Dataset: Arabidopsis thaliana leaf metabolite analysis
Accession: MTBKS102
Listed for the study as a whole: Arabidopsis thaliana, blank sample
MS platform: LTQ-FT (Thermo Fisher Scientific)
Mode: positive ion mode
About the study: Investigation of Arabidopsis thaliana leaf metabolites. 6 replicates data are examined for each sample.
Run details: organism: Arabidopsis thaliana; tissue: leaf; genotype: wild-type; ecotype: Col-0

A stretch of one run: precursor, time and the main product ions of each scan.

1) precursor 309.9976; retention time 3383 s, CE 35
strong (>30%): 244.0231 246.0477 267.9636 282.0416
medium (5-30%): 177.0687 202.0105 203.9660 208.2394 209.2348 210.1665 211.0861 245.0496 246.9921 266.9579 280.0042 281.0241 283.0358
weak (<5%): 174.9992 202.9905

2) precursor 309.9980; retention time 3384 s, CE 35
strong (>30%): 244.0071 246.0198 267.9893 282.0267
medium (5-30%): 177.0274 202.0569 203.0896 204.0057 208.1741 245.0628 247.0165 267.1494 281.1476 283.1073
weak (<5%): 210.1576 240.0368 268.9835 280.2849

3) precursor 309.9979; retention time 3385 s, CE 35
strong (>30%): 244.0396 246.0489 267.9391 282.0264
medium (5-30%): 202.1345 202.9844 204.0171 208.2365 209.1903 210.2635 245.0370 247.1420 281.0093 283.0992
weak (<5%): 175.1520 177.0932 269.0354

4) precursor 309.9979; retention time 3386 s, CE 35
strong (>30%): 244.0048 246.0470 267.9323 282.0337
medium (5-30%): 177.1019 202.1460 204.0658 208.1141 209.0763 210.1782 211.1745 245.0452 247.0028 269.0645 280.0794 281.1223 283.0445
weak (<5%): 203.0042 224.9792

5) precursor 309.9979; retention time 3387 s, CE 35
strong (>30%): 244.0717 245.9896 267.8011 282.0188
medium (5-30%): 176.9835 201.9751 203.1553 204.1095 208.1250 209.1738 210.1526 211.1850 245.0014 247.0265 269.0256 281.1633 283.0845
weak (<5%): 175.0359

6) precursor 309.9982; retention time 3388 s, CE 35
strong (>30%): 244.0394 246.0323 267.9311 282.0278
medium (5-30%): 174.9575 177.1049 201.9969 203.0127 203.9653 208.2315 209.1255 210.1616 211.1487 245.0540 247.0555 267.1679 280.0520 281.0358 282.9998
weak (<5%): 239.9369

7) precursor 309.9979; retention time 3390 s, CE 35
strong (>30%): 244.0418 246.0549 267.9554 282.0247
medium (5-30%): 177.0816 202.0704 203.9635 209.1504 210.0470 245.0802 247.1688 266.9788 281.1126 282.9712
weak (<5%): 208.1333

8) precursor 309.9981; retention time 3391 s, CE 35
strong (>30%): 244.1053 246.0350 267.9424 281.9799
medium (5-30%): 175.1285 177.0504 202.0098 203.9775 208.2381 209.2332 211.2168 244.9787 247.0684 280.9619 283.0984
weak (<5%): 202.9533 210.1900

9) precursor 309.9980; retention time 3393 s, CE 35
strong (>30%): 244.0463 246.0644 267.9954 281.9598
medium (5-30%): 175.0299 177.0571 201.9749 203.0245 204.0133 208.1199 209.0907 210.1176 211.1823 245.0663 247.1781 267.1198 280.0633 280.9766 283.0897
weak (<5%): 180.1319 265.9235

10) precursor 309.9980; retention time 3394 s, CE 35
strong (>30%): 244.0721 246.0672 267.9479 281.9997
medium (5-30%): 175.0337 177.0364 202.0176 203.0464 204.0423 208.0763 209.0453 245.0780 247.0335 269.0430 280.0511 281.0658 283.1204
weak (<5%): 210.2003 267.0355

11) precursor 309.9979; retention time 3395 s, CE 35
strong (>30%): 244.0289 245.0437 246.0577 267.9448 279.9956 281.9986
medium (5-30%): 174.9632 177.1121 201.9801 204.1073 208.1487 209.1365 247.0426 265.9669 267.0698 281.1517 283.1033
weak (<5%): 180.1935 210.1274 211.1806

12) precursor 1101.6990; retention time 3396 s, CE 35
strong (>30%): 665.2864 1043.4410
medium (5-30%): 339.2204 485.3410 486.2247 607.1870 647.2582 648.2559 666.2711 834.4329 891.4154 892.3846 1044.5215 1083.5923 1084.6443
weak (<5%): 504.2318 632.4283 893.3224

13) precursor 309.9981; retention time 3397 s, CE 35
strong (>30%): 244.0791 246.0346 267.9685 282.0820
medium (5-30%): 175.1003 177.1601 202.0554 203.0764 204.0272 208.0499 209.0805 245.0814 246.9959 280.0027 281.2634 283.0489
weak (<5%): 210.0786 267.1512 269.0973

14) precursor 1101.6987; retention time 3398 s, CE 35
strong (>30%): 665.2515 1043.3844
medium (5-30%): 339.2201 485.2663 486.2774 607.2518 632.2814 647.2736 648.2958 666.2610 891.3757 892.3730 1083.5961 1084.6573
weak (<5%): 504.2587 745.2943 834.3378 1044.3822

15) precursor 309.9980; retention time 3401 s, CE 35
strong (>30%): 243.9640 245.0889 246.0310 267.9658 281.9927
medium (5-30%): 175.1676 177.1066 202.0502 204.0155 208.1375 209.2086 210.2130 247.0567 267.0865 279.9663 281.1303 283.0822
weak (<5%): 180.1353 202.9764

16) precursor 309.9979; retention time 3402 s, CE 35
strong (>30%): 244.0207 246.0193 267.9622 282.0254
medium (5-30%): 177.1285 202.0575 204.0532 208.1093 209.0985 210.1931 245.0504 246.9897 268.9830 281.1281 282.9747
weak (<5%): 175.1227 240.0688 266.9547 280.0824

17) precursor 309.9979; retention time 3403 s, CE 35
strong (>30%): 243.9985 246.0367 267.9850 281.9728
medium (5-30%): 176.9691 201.9837 204.0425 209.2172 210.1671 244.9954 247.1418 280.9763 282.9899
weak (<5%): 203.2010 208.0801 267.0323

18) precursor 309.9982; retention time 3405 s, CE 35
strong (>30%): 244.0585 246.0633 267.8968 281.9626
medium (5-30%): 177.0526 202.0886 203.2148 204.0630 208.1807 209.1125 210.0435 245.0229 247.1593 281.2303 283.0599
weak (<5%): 175.0630 269.0036

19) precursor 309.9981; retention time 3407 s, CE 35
strong (>30%): 244.0387 246.0382 267.9695 282.0236
medium (5-30%): 175.0790 177.0379 202.0285 204.0909 208.1370 209.1422 245.0625 247.0173 265.9710 266.9677 280.0216 281.1370 283.0992
weak (<5%): 203.1480 210.1423 211.1853 240.1376

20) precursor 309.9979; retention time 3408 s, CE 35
strong (>30%): 244.0360 246.0241 267.9509 281.9977
medium (5-30%): 174.9827 176.9631 202.0336 203.9853 208.0563 209.1086 210.2323 245.0653 247.0656 267.1614 279.9991 280.9924 283.0697

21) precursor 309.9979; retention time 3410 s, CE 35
strong (>30%): 244.0540 246.0297 267.9375 281.9901
medium (5-30%): 175.0583 176.9894 201.9938 203.1517 203.9889 208.0474 209.0837 245.0476 247.0316 266.9651 268.9677 280.0200 281.0308 283.0887
weak (<5%): 210.1348 211.1722 265.9438

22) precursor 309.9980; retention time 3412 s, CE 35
strong (>30%): 243.9886 245.0465 246.0945 267.9533 282.0164
medium (5-30%): 175.1493 177.1082 202.0455 204.0298 208.1551 209.1453 211.2037 240.0652 247.1868 267.1283 268.9991 281.1935 282.9614
weak (<5%): 203.1781 210.1552

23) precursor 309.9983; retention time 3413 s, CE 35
strong (>30%): 244.0357 246.0154 268.0800 282.0152
medium (5-30%): 177.0461 202.0232 204.0742 208.1032 209.1964 210.2104 245.0373 247.0374 267.3237 279.9673 280.9617 283.1400
weak (<5%): 175.0930 211.1661

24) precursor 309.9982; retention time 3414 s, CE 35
strong (>30%): 244.1025 246.0475 267.9702 282.0027
medium (5-30%): 177.0409 202.0162 204.0744 208.0488 209.0614 210.1232 211.1053 225.0314 245.0878 247.1642 281.0786 283.0990
weak (<5%): 175.1274 203.0336

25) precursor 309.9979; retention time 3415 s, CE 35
strong (>30%): 244.0378 246.0155 267.9705 282.0030
medium (5-30%): 175.0583 177.0466 202.0255 203.9803 208.0672 209.1128 210.1208 211.1866 240.0228 245.0597 247.0458 265.9717 267.1521 279.9657 281.0121 283.1324
weak (<5%): 180.1093 203.0482

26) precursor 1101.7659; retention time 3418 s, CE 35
strong (>30%): 665.2651 1043.4115
medium (5-30%): 485.3623 486.3084 514.3307 607.3713 647.3073 648.3558 666.1974 891.5933 892.5145 1044.5807 1083.4972 1084.5548
weak (<5%): 339.2468
